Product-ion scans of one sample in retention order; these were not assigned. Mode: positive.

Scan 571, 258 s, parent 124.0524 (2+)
Peak m/z|Relative intensity
53.039|2
54.043|4
78.035|2
79.038|10
80.050|28
81.053|100
96.045|6
97.048|22
107.033|6

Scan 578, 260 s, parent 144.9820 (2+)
Peak m/z|Relative intensity
62.182|2
62.503|2
62.930|58
74.145|2
98.766|2
103.956|2
107.039|2
121.966|100
144.982|11

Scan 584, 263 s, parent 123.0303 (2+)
Peak m/z|Relative intensity
53.039|3
78.035|13
80.050|100
96.045|20
106.029|6

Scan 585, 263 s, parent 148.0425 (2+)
Peak m/z|Relative intensity
54.619|11
55.018|11
58.996|100
76.022|18
78.269|16
85.011|56
86.990|39
100.531|14
102.037|45
105.001|22
131.015|35
134.737|12
148.043|28
157.083|12

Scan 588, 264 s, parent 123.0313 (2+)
Peak m/z|Relative intensity
53.039|3
78.035|14
80.050|100
96.045|20
106.029|5

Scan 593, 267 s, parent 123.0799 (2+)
Peak m/z|Relative intensity
53.039|4
78.034|12
80.050|100
96.045|19
106.029|5

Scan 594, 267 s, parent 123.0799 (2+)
Peak m/z|Relative intensity
53.039|3
78.035|13
80.050|100
96.045|21
106.029|5

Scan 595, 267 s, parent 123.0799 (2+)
Peak m/z|Relative intensity
53.039|3
78.035|13
80.050|100
96.045|20
106.029|5

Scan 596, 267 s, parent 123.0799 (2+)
Peak m/z|Relative intensity
53.039|4
78.035|12
80.050|100
96.045|19
106.029|5

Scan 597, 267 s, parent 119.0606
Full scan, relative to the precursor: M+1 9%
Peak m/z|Relative intensity
78.034|12
79.042|90
96.045|16
111.032|44
119.061|100

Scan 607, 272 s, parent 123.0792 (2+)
Peak m/z|Relative intensity
53.039|4
78.035|12
80.050|100
96.045|20
106.029|5

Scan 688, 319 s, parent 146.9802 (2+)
Peak m/z|Relative intensity
55.543|5
64.928|55
111.017|5
115.403|4
122.225|5
123.965|100
146.980|14

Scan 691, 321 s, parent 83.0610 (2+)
Peak m/z|Relative intensity
68.576|41
83.061|100

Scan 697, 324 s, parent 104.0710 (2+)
Peak m/z|Relative intensity
57.034|39
60.082|43
62.660|24
63.229|21
65.338|20
65.404|19
69.391|23
86.061|100
94.564|21
110.545|23
115.409|26
117.203|23

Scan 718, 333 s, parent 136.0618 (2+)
Peak m/z|Relative intensity
53.711|2
68.737|1
75.398|2
78.267|2
87.658|1
91.055|2
92.025|2
92.642|1
94.041|3
100.528|2
119.035|13
136.062|100
143.304|2

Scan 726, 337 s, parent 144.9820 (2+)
Peak m/z|Relative intensity
53.652|2
62.930|62
71.436|2
77.601|2
88.355|2
89.364|2
103.956|3
112.135|2
121.966|100
141.408|2
144.983|10

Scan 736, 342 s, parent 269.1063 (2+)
Peak m/z|Relative intensity
55.019|1
57.034|2
94.041|1
119.035|4
120.040|3
136.062|100
137.066|84
138.050|1
214.009|2
269.107|59

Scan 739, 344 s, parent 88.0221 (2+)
Peak m/z|Relative intensity
51.306|2
57.988|3
58.996|39
61.011|20
61.331|2
62.136|2
62.797|2
70.066|3
72.998|2
77.319|2
78.181|2
88.022|100

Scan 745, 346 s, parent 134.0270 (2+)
Peak m/z|Relative intensity
58.996|13
61.011|3
86.990|3
88.022|100
105.001|2
134.027|19

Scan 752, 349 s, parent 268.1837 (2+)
Peak m/z|Relative intensity
94.041|1
119.036|4
136.062|100
137.046|1

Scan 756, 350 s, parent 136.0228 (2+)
Peak m/z|Relative intensity
60.992|9
67.030|8
88.022|5
90.018|67
92.025|16
94.041|22
109.051|7
119.035|100
136.023|12

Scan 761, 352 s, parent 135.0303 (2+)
Peak m/z|Relative intensity
51.138|4
56.548|5
58.996|11
59.999|9
63.982|4
73.562|4
86.007|5
87.994|6
88.022|44
88.080|4
89.026|100
100.533|4
110.155|4
135.031|22

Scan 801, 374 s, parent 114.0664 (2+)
Peak m/z|Relative intensity
57.366|2
60.773|2
61.859|2
63.785|2
72.045|3
86.072|17
96.081|2
99.383|2
114.067|100
131.177|2
133.849|2

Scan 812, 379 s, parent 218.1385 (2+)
Peak m/z|Relative intensity
57.034|5
60.082|15
85.029|100
144.102|2
159.065|22
218.139|65

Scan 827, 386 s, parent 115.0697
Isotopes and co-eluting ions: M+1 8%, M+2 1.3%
Peak m/z|Relative intensity
86.072|6
87.069|5
87.075|10
107.964|4
115.070|100

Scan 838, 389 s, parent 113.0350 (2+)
Peak m/z|Relative intensity
58.204|1
69.813|2
70.029|56
76.824|2
87.155|2
93.124|2
95.025|6
96.009|35
113.035|100

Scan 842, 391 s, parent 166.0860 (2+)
Peak m/z|Relative intensity
69.046|1
79.055|2
91.055|2
93.070|3
94.041|1
103.055|18
107.024|1
107.050|1
120.081|100
124.051|4
131.049|3
149.046|10
149.059|2

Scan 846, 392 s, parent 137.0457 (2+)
Peak m/z|Relative intensity
55.030|3
67.030|1
79.921|1
82.041|3
91.672|1
92.025|1
93.285|1
94.040|6
100.529|1
104.107|1
108.772|1
110.035|9
119.036|10
137.046|100

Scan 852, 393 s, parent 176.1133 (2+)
Peak m/z|Relative intensity
84.045|4
85.075|2
98.078|2
100.094|3
101.070|1
111.081|19
129.105|100
130.050|2
130.086|3
140.080|3
158.090|2
176.113|7

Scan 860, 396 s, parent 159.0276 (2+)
Peak m/z|Relative intensity
64.579|6
70.066|7
70.072|6
76.541|6
85.029|71
87.139|7
111.598|7
115.407|6
135.672|7
159.028|100
172.275|6

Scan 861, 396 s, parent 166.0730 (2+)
Peak m/z|Relative intensity
79.055|2
91.055|2
93.071|3
103.055|17
107.050|1
120.081|100
131.049|3
149.060|2
166.072|5

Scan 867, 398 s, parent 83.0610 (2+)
Peak m/z|Relative intensity
52.028|34
57.318|25
67.672|30
83.061|100
95.982|28

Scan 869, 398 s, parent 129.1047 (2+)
Peak m/z|Relative intensity
57.053|2
68.625|1
77.346|1
97.596|2
98.078|7
100.094|8
100.531|2
101.070|4
102.843|1
106.115|2
109.585|1
111.082|42
125.549|1
129.105|100

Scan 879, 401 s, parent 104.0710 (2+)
Peak m/z|Relative intensity
54.515|36
56.195|27
57.034|57
60.081|38
69.581|29
78.265|38
86.060|100
98.645|26
104.071|66
115.404|37
118.166|30

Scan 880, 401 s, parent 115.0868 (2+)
Peak m/z|Relative intensity
51.290|3
60.189|2
68.051|2
69.812|2
70.066|100
97.077|6
108.394|2
115.087|13

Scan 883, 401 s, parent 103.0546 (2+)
Peak m/z|Relative intensity
53.039|13
54.982|4
57.613|4
63.511|4
64.302|4
69.360|4
72.895|4
77.039|6
95.050|25
103.055|100
105.045|10

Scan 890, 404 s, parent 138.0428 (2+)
Peak m/z|Relative intensity
55.030|22
56.033|13
67.030|7
68.033|7
82.041|16
83.044|23
93.028|8
94.041|16
95.037|11
95.044|52
110.035|29
111.032|15
111.039|89
120.040|100

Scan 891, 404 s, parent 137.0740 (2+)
Peak m/z|Relative intensity
55.030|23
67.030|11
82.041|28
92.025|8
94.041|55
110.035|100
119.036|91

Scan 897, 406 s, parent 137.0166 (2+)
Peak m/z|Relative intensity
55.030|23
67.030|12
82.041|31
92.025|8
94.041|55
110.035|100
119.035|93

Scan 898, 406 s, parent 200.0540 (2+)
Peak m/z|Relative intensity
56.547|1
56.935|1
62.655|1
82.552|1
85.460|1
88.243|1
159.028|100
216.978|7

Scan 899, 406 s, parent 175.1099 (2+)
Peak m/z|Relative intensity
60.684|1
64.415|1
72.081|3
84.071|1
88.358|1
99.090|3
100.066|1
110.078|21
111.081|2
118.063|1
128.101|100
129.105|9
139.075|2
175.110|7

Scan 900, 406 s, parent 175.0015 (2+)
Peak m/z|Relative intensity
54.536|1
72.081|2
82.056|1
97.075|1
99.090|3
110.078|19
111.081|3
128.101|100
129.105|10
139.076|2
157.086|2
175.003|1

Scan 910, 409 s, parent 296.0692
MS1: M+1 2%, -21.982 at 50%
Peak m/z|Relative intensity
159.028|100
160.032|77
191.230|2
216.019|16

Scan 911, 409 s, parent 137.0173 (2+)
Peak m/z|Relative intensity
55.030|23
67.030|11
82.041|30
92.025|8
94.041|57
110.035|100
119.036|99

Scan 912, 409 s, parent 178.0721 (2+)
Peak m/z|Relative intensity
55.030|2
82.041|2
94.041|4
110.035|7
119.036|7
129.105|3
137.046|100

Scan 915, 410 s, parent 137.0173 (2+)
Peak m/z|Relative intensity
55.030|24
67.030|12
82.041|30
92.025|6
94.041|52
110.035|100
119.036|94

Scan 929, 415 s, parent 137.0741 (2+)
Peak m/z|Relative intensity
55.030|23
67.030|12
82.041|29
92.025|7
94.041|53
110.035|100
119.036|99

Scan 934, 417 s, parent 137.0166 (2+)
Peak m/z|Relative intensity
55.030|22
67.030|11
82.041|27
92.025|6
94.041|57
110.035|100
119.036|92

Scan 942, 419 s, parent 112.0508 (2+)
Peak m/z|Relative intensity
62.656|1
67.030|1
68.014|2
69.045|7
71.823|1
72.172|1
75.294|1
86.564|1
94.041|4
95.025|24
95.061|3
96.286|1
104.767|1
112.051|100

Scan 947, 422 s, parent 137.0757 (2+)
Peak m/z|Relative intensity
55.030|24
67.030|11
82.041|30
92.025|7
94.041|59
110.035|100
119.036|93

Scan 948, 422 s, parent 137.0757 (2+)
Peak m/z|Relative intensity
55.030|23
67.030|11
82.041|28
92.025|7
94.041|58
110.035|100
119.036|92

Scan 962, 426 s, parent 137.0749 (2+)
Peak m/z|Relative intensity
55.030|22
67.030|10
82.041|29
92.025|7
94.041|52
110.035|100
119.036|96

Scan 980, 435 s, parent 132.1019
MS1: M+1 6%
Peak m/z|Relative intensity
86.097|100
132.101|3

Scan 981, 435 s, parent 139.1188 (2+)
Peak m/z|Relative intensity
51.109|1
55.027|1
55.189|1
57.900|1
62.656|1
62.680|1
81.045|5
92.111|100
100.529|2
116.300|1
122.072|3
139.119|4
142.669|1
157.081|1

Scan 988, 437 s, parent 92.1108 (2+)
Peak m/z|Relative intensity
50.839|38
62.658|42
72.784|38
92.111|100
100.534|40
100.714|36

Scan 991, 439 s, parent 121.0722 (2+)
Peak m/z|Relative intensity
50.403|4
52.439|4
60.989|4
61.040|100
77.235|4
82.099|3
94.922|4
115.404|6

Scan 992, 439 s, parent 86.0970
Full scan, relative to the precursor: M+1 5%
Peak m/z|Relative intensity
60.900|7
65.718|6
69.070|12
86.097|100

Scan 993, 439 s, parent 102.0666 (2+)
Peak m/z|Relative intensity
56.530|44
61.040|100
62.657|53
99.957|48
114.607|51

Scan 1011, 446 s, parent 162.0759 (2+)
Peak m/z|Relative intensity
56.050|27
84.045|100
84.195|1
95.013|1
102.055|2
116.071|67
130.050|42
133.839|1
145.050|13
155.156|1
162.076|12
182.151|1

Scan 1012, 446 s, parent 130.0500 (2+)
Peak m/z|Relative intensity
56.050|7
81.039|1
84.045|100
130.050|14

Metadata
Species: Mus musculus
Instrument: Thermo Q Exactive HF hybrid Orbitrap
Health: normal control
Material: Retina
Treatment: vehicle (PBS)
Time: postnatal day 10
Method: HILIC; SeQuant ZIC-pHILIC (150 x 2.1mm, 5um)
Extract: 80% methanol
Strain: C57BL/6J
Dataset: Postnatal hyperglycemia alters amino acid profile in retinas
